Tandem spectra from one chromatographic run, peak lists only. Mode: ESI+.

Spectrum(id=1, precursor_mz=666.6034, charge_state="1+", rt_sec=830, masses=np.array([153.0037, 155.0191, 171.0142, 178.0353, 194.0302, 212.0413, 303.3242, 303.3455, 391.3060, 407.3009, 414.3215, 625.5804, 643.5880]), heights=np.array([5, 20, 100, 7, 19, 3, 3, 7, 23, 5, 6, 2, 28]))

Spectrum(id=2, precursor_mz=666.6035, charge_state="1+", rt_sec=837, masses=np.array([153.0036, 155.0192, 156.9987, 171.0141, 178.0351, 194.0302, 303.3275, 303.3485, 391.3057, 407.2992, 414.3214, 509.0657, 625.5820, 643.5335, 643.5878, 657.3798]), heights=np.array([6, 22, 3, 100, 6, 18, 6, 4, 29, 4, 4, 2, 4, 3, 26, 2]))

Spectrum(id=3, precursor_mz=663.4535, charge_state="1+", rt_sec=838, masses=np.array([55.0281, 55.0297, 57.0707, 303.3382, 327.0783, 383.1409, 439.2035, 439.2383, 495.2234, 495.2660, 551.3288, 607.3915, 663.4534]), heights=np.array([3, 2, 5, 2, 15, 39, 58, 2, 2, 100, 50, 34, 12]))

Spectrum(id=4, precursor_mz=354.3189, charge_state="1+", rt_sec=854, masses=np.array([71.0863, 78.0376, 79.0218, 91.0580, 93.0372, 95.0165, 102.0375, 114.0738, 116.0531, 117.0733, 118.0325, 131.0890, 140.0893, 154.1049, 285.0095, 303.0203, 303.3313, 313.2926, 330.3192, 331.3020, 336.3080, 354.3186]), heights=np.array([12, 65, 27, 43, 35, 44, 16, 21, 12, 31, 22, 27, 9, 15, 34, 13, 9, 20, 22, 33, 12, 100]))

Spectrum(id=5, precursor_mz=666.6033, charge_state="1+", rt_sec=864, masses=np.array([153.0037, 155.0193, 171.0141, 178.0353, 194.0301, 212.0409, 303.3399, 391.3059, 414.3204, 643.5875]), heights=np.array([4, 20, 100, 8, 21, 4, 9, 17, 3, 15]))

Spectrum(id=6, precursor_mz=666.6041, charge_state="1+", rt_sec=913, masses=np.array([153.0038, 155.0193, 171.0141, 178.0354, 194.0303, 212.0406, 303.3242, 303.3459, 391.3062, 407.3014, 414.3225, 643.5880]), heights=np.array([4, 19, 100, 6, 18, 3, 4, 11, 21, 4, 4, 21]))

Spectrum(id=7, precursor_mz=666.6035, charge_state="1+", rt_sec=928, masses=np.array([153.0036, 155.0193, 171.0141, 178.0352, 194.0303, 212.0414, 303.3397, 391.3065, 407.3016, 414.3230, 643.5883]), heights=np.array([4, 17, 100, 6, 19, 3, 4, 27, 3, 3, 25]))

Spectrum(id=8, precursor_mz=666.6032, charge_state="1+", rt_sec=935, masses=np.array([153.0035, 155.0192, 171.0142, 178.0354, 194.0303, 303.3366, 391.3060, 407.3008, 414.3221, 643.5886]), heights=np.array([3, 20, 100, 6, 21, 5, 18, 4, 4, 19]))

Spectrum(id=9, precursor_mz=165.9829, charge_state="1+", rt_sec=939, masses=np.array([119.9513, 124.0872, 142.9671, 165.9831]), heights=np.array([3, 6, 100, 52]))

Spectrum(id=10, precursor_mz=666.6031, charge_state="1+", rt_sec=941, masses=np.array([155.0192, 171.0141, 178.0354, 194.0301, 212.0403, 303.3369, 391.3064, 407.3017, 414.3226, 643.5886]), heights=np.array([23, 100, 4, 14, 3, 6, 14, 2, 3, 14]))

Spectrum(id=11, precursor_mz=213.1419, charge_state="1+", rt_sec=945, masses=np.array([129.0482, 131.0274, 145.0430, 147.0224, 148.9434, 166.9541, 171.9594, 179.1001, 195.1315, 197.1107, 213.1419]), heights=np.array([8, 2, 16, 1, 1, 1, 1, 3, 13, 7, 100]))

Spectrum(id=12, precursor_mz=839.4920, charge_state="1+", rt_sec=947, masses=np.array([95.0862, 198.9652, 270.9860, 288.9972, 301.2116, 303.3357, 313.2739, 314.2769, 329.0280, 339.2901, 340.2937, 481.3144, 577.5185, 578.5235, 583.2527, 839.4930]), heights=np.array([3, 3, 17, 4, 8, 10, 11, 7, 21, 5, 5, 2, 2, 8, 81, 100]))

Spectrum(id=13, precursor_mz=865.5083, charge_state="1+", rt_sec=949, masses=np.array([112.0537, 243.7273, 248.9615, 270.9859, 303.3421, 327.2276, 329.0277, 375.0428, 501.8917, 583.2526, 609.2676, 721.3299, 865.5085]), heights=np.array([4, 4, 5, 19, 11, 7, 32, 5, 5, 68, 46, 5, 100]))

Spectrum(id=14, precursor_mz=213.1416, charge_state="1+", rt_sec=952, masses=np.array([129.0481, 131.0274, 145.0430, 147.0223, 162.9929, 179.1000, 195.1314, 197.1106, 213.1419]), heights=np.array([7, 2, 15, 1, 1, 3, 13, 6, 100]))

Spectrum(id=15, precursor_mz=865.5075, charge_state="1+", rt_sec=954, masses=np.array([115.9567, 221.8554, 226.8549, 270.9864, 277.2224, 286.9803, 288.9962, 301.2134, 303.3321, 303.3503, 327.2280, 329.0280, 336.7802, 344.7417, 503.5963, 551.8834, 553.1447, 583.2531, 583.3039, 609.2689, 865.5086]), heights=np.array([2, 6, 3, 17, 2, 3, 3, 2, 6, 4, 6, 20, 2, 3, 2, 3, 2, 53, 4, 25, 100]))

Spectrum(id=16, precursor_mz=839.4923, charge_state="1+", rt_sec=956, masses=np.array([198.9651, 270.9861, 288.9972, 301.2121, 303.3407, 313.2746, 329.0282, 481.3152, 583.2529, 839.4929]), heights=np.array([2, 16, 3, 10, 3, 2, 28, 3, 88, 100]))

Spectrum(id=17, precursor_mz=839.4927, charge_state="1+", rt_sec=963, masses=np.array([66.0936, 69.9748, 96.0463, 149.1176, 218.8583, 270.9861, 301.2123, 303.3263, 303.3471, 313.2737, 329.0279, 508.8339, 548.1548, 578.5233, 583.2521, 629.8047, 839.4923]), heights=np.array([6, 5, 6, 5, 20, 18, 10, 9, 18, 9, 23, 5, 5, 7, 92, 6, 100]))

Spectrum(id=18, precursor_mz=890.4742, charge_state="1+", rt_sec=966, masses=np.array([95.0863, 198.9692, 216.9796, 230.9948, 262.9308, 270.9573, 280.9420, 298.9521, 303.3418, 313.2739, 329.1786, 336.9675, 347.1880, 354.9782, 363.2162, 372.9884, 385.2043, 414.0148, 593.2101, 611.1653, 611.2182, 652.2438]), heights=np.array([5, 17, 6, 6, 14, 6, 10, 19, 7, 100, 11, 15, 7, 9, 5, 28, 10, 7, 6, 8, 74, 17]))

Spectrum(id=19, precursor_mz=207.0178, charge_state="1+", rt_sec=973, masses=np.array([106.8864, 145.0412, 156.9116, 157.1187, 164.8441, 165.8335, 185.2250]), heights=np.array([100, 78, 86, 82, 80, 77, 80]))

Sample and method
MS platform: Orbitrap QExactive HF
Run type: blank
Study: DOM Interlab-LCMS 2021 - lab15
